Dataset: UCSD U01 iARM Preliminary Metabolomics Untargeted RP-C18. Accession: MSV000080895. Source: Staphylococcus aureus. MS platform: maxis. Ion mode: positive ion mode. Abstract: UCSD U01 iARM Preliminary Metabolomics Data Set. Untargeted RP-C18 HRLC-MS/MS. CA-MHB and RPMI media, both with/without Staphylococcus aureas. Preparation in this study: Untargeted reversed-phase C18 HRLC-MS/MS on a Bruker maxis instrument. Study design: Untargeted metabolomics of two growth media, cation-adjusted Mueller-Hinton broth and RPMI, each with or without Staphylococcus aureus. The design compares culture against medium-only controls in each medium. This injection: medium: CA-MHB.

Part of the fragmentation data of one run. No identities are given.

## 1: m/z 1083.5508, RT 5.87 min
m/z	intensidad
1083.547	100
719.340	20
841.422	18
676.367	17
365.221	14
609.338	12
839.431	11
475.217	10
337.221	9
691.335	9
1055.562	9
1065.551	9
720.339	9
1056.554	9
135.002	9
745.401	9
967.448	8
183.153	8
245.135	8
344.185	8
840.432	8
577.296	7

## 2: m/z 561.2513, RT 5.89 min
m/z	intensidad
303.207	100
204.140	93
229.153	55
441.213	40
245.124	34
394.194	30
525.270	28
442.215	25
154.157	25
561.249	25
346.193	24
331.198	24
454.213	24
140.142	23
441.709	23
121.065	21
86.100	20
183.149	20
308.135	20
391.682	20
304.207	19
475.727	18

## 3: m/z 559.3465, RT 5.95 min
m/z	intensidad
303.205	100
204.137	91
229.158	77
140.144	61
394.195	29
304.208	22
261.132	17
263.141	17
331.202	15
412.681	15
345.675	14
394.022	14
217.131	14
136.075	14
205.137	14
163.160	14
269.926	13
392.169	13
539.264	13
539.772	13
330.851	13
469.684	13

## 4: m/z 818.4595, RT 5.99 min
m/z	intensidad
344.181	100
227.103	89
229.116	37
199.106	36
310.208	31
155.084	28
342.180	28
583.320	27
183.145	26
611.352	24
183.109	24
710.412	22
711.431	21
371.209	21
682.395	18
217.131	18
326.169	18
455.266	18
345.184	17
356.198	17
284.137	16
365.210	16

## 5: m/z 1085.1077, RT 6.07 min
m/z	intensidad
344.181	100
583.322	59
926.497	54
227.103	49
1032.607	34
638.350	33
1033.610	27
927.496	26
345.184	26
472.232	25
199.109	21
365.213	20
229.117	19
342.181	17
834.467	16
1083.549	16
391.228	16
519.295	16
308.197	15
977.583	15
473.298	15
308.158	14

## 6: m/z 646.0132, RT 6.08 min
m/z	intensidad
644.008	100
229.154	77
417.197	31
162.052	23
340.182	22
342.179	18
245.133	18
392.198	17
501.271	17
390.184	17
217.136	16
602.356	15
86.110	14
273.124	14
410.274	13
374.212	13
464.190	13
630.271	13
211.147	13
330.164	13
186.118	12
304.999	12

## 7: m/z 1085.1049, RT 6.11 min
m/z	intensidad
344.184	100
927.478	55
926.493	51
583.318	41
409.244	35
519.289	33
345.185	33
644.012	32
639.352	29
638.350	28
1083.572	27
472.233	23
183.149	22
309.169	21
229.120	20
245.127	20
928.507	19
711.468	18
682.387	17
584.315	17
199.109	17
527.269	17

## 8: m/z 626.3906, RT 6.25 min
m/z	intensidad
623.032	100
624.032	48
360.191	19
541.009	15
559.019	12
542.005	9
361.195	9
478.992	8
263.139	8
479.990	8
229.150	7
560.016	7
393.970	7
539.999	6
457.988	6
622.032	6
395.977	6
249.002	5
622.123	5
291.938	5
455.999	5
270.921	5

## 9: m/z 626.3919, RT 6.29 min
m/z	intensidad
623.032	100
624.034	43
263.141	28
360.193	27
541.006	15
542.013	8
140.142	8
477.983	7
622.029	7
478.988	7
239.211	6
476.998	6
125.994	6
361.190	6
394.968	6
331.956	6
540.009	5
289.941	5
416.970	5
287.948	5
291.944	5
334.948	5

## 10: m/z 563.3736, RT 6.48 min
m/z	intensidad
563.375	100
201.073	5
227.105	5
84.049	5
212.933	4
561.444	4
173.912	4
144.086	4
199.032	4
394.093	4
351.834	4
522.851	4
395.061	4
358.958	4
395.092	4
230.114	3
281.832	3
391.068	3
212.052	3
248.102	3
338.835	3
406.975	3

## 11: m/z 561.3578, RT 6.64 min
m/z	intensidad
561.355	100
332.734	15
135.007	14
408.838	14
220.937	13
305.006	12
162.085	12
356.188	11
427.989	11
150.004	11
416.762	11
356.218	10
387.139	10
468.767	10
152.115	10
182.878	10
134.928	10
357.969	10
287.011	10
380.429	10
229.117	9
317.030	9

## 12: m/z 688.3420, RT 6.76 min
m/z	intensidad
335.150	100
211.142	77
183.150	62
363.144	46
326.209	41
268.070	35
336.151	30
116.070	19
460.195	17
364.151	15
250.059	14
184.156	12
269.075	11
461.257	11
270.080	11
327.209	10
432.198	10
317.140	10
332.901	9
322.947	8
120.994	8
234.873	8

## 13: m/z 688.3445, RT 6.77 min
m/z	intensidad
335.150	100
211.144	72
183.150	62
363.142	55
268.071	40
326.205	21
336.158	17
229.156	16
364.148	15
116.075	12
460.200	11
267.082	11
212.150	10
184.154	10
461.200	9
175.030	9
250.068	8
327.212	8
269.072	8
230.153	7
154.167	7
106.037	7

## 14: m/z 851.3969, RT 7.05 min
m/z	intensidad
437.192	100
438.195	27
439.277	14
230.077	13
533.059	11
255.115	10
294.816	10
701.261	10
723.598	9
360.874	9
375.147	9
382.122	9
684.792	9
447.734	9
358.868	9
549.789	9
577.195	9
279.158	9
568.683	8
816.371	8
156.886	8
437.957	8

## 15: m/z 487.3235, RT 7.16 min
m/z	intensidad
487.323	100
445.273	26
301.075	11
347.063	11
398.022	10
168.090	9
291.206	9
332.382	9
134.986	9
402.987	8
158.031	8
124.041	8
208.064	8
136.067	7
144.051	7
445.310	7
454.133	7
124.110	7
194.895	7
262.141	7
180.037	7
301.158	7

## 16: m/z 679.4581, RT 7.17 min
m/z	intensidad
679.456	100
635.798	13
562.659	12
522.651	10
251.149	10
281.011	9
599.840	9
279.191	9
389.184	9
367.902	8
547.694	8
639.643	8
209.061	8
633.534	8
116.922	8
174.944	8
334.753	8
403.182	8
449.473	8
614.984	8
511.850	8
239.135	8

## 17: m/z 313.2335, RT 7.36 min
m/z	intensidad
313.233	100
149.058	16
105.033	9
129.014	9
172.087	8
230.144	8
241.082	8
214.124	8
221.848	8
305.159	7
195.095	7
243.198	7
185.043	7
296.296	7
303.124	7
175.081	7
177.091	6
245.214	6
251.303	6
179.070	6
218.800	6
183.074	5

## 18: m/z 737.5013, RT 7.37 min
m/z	intensidad
737.500	100
199.015	4
522.924	4
175.136	4
356.025	4
715.828	4
735.281	4
371.154	4
415.830	4
145.021	4
295.790	3
341.214	3
518.836	3
680.642	3
119.023	3
453.202	3
115.090	3
699.362	3
576.646	3
591.829	3
636.902	3
114.056	3

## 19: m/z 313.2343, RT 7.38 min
m/z	intensidad
313.233	100
131.063	14
149.060	11
155.123	9
100.112	7
202.913	7
259.096	7
295.219	7
233.145	7
107.067	7
165.124	7
147.121	7
242.870	7
233.914	6
261.087	6
290.908	6
189.116	6
265.156	6
283.737	6
307.065	5
219.910	5
270.125	5

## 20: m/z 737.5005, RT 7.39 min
m/z	intensidad
737.500	100
119.110	8
210.051	8
734.635	8
333.906	8
483.048	8
100.947	7
179.871	7
274.274	7
484.797	7
453.007	7
450.915	7
144.003	7
162.052	7
184.109	7
574.281	7
364.936	6
158.091	6
209.173	6
298.270	6
174.910	6
314.812	6

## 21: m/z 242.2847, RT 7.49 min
m/z	intensidad
242.283	100
98.068	12
136.062	12
116.006	11
205.156	11
152.893	10
154.075	10
98.101	10
185.847	10
176.066	9
173.098	8
85.104	8
184.071	7
163.030	7
228.092	7
157.006	7
231.909	7
224.093	6
113.960	6
180.101	6

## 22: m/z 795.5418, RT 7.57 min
m/z	intensidad
795.540	100
89.060	11
474.899	10
714.781	8
748.286	8
133.085	8
574.181	8
788.978	8
622.109	7
175.133	7
569.271	7
756.974	7
758.479	7
591.858	7
456.738	7
749.924	7
218.939	6
235.116	6
140.073	6
515.071	6
645.908	6
286.217	6

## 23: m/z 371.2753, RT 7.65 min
m/z	intensidad
371.276	100
95.102	15
122.105	13
247.008	12
293.146	11
324.324	11
368.421	11
315.186	10
254.924	10
326.343	10
330.226	10
147.111	9
268.996	9
297.992	9
124.090	9
291.922	9
138.908	9
244.135	9
269.039	9
341.314	9
307.037	8
136.931	8

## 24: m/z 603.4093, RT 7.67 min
m/z	intensidad
603.412	100
371.162	20
80.956	17
443.086	15
453.088	14
308.760	14
516.774	14
104.054	13
461.254	13
235.187	13
194.942	13
147.114	12
133.087	12
460.306	12
198.926	12
367.251	12
504.881	12
203.102	12
292.085	12
218.862	11
246.864	11
311.912	11

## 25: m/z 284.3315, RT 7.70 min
m/z	intensidad
284.329	100
206.091	13
147.121	11
268.296	10
172.953	10
158.967	8
132.025	7
156.036	7
184.984	7
261.087	6
282.279	6
92.949	6
219.074	6
171.077	6
164.927	5
242.294	5
196.123	5

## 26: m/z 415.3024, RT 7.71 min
m/z	intensidad
415.302	100
107.089	39
119.087	35
397.219	18
116.073	15
141.015	15
297.317	15
297.279	15
209.113	14
159.113	14
250.186	14
129.050	14
135.079	14
120.087	14
183.198	14
175.036	13
144.072	13
188.922	13
305.840	13
93.074	13
411.431	13
169.045	12

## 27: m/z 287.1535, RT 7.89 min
m/z	intensidad
180.082	100
181.087	43
198.116	15
178.138	9
109.071	7
53.070	6
105.073	5
113.064	5
225.061	5
197.113	5
150.070	5
189.149	5
195.787	5
111.886	5
153.070	5
183.120	5
194.909	4
206.116	4
272.129	4
116.077	4
168.084	4
167.135	4

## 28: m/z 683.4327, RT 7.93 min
m/z	intensidad
683.433	100
681.493	10
86.097	8
158.969	8
230.117	8
173.061	8
279.125	8
465.751	8
158.048	8
192.949	8
327.205	8
399.212	8
293.243	7
241.045	7
246.130	7
141.006	7
231.074	7
497.116	7
503.675	7
622.039	7
292.224	7
315.207	7

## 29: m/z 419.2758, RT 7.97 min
m/z	intensidad
419.274	100
288.113	13
353.169	11
187.086	10
289.121	9
260.121	8
336.153	7
210.126	7
273.107	6
321.046	6
331.861	6
367.193	6
379.151	6
416.661	6
148.089	6
194.121	6
169.092	5
206.811	5
336.071	5
171.064	5
326.347	5
229.132	5

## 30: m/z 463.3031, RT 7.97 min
m/z	intensidad
463.300	100
283.031	9
135.030	8
345.237	7
433.087	7
111.036	7
118.978	7
286.725	6
112.052	6
174.130	6
270.874	6
276.025	6
373.805	6
346.243	6
337.837	6
349.003	6
173.040	5
407.252	5
243.124	5
313.054	5
285.169	5
337.203	5
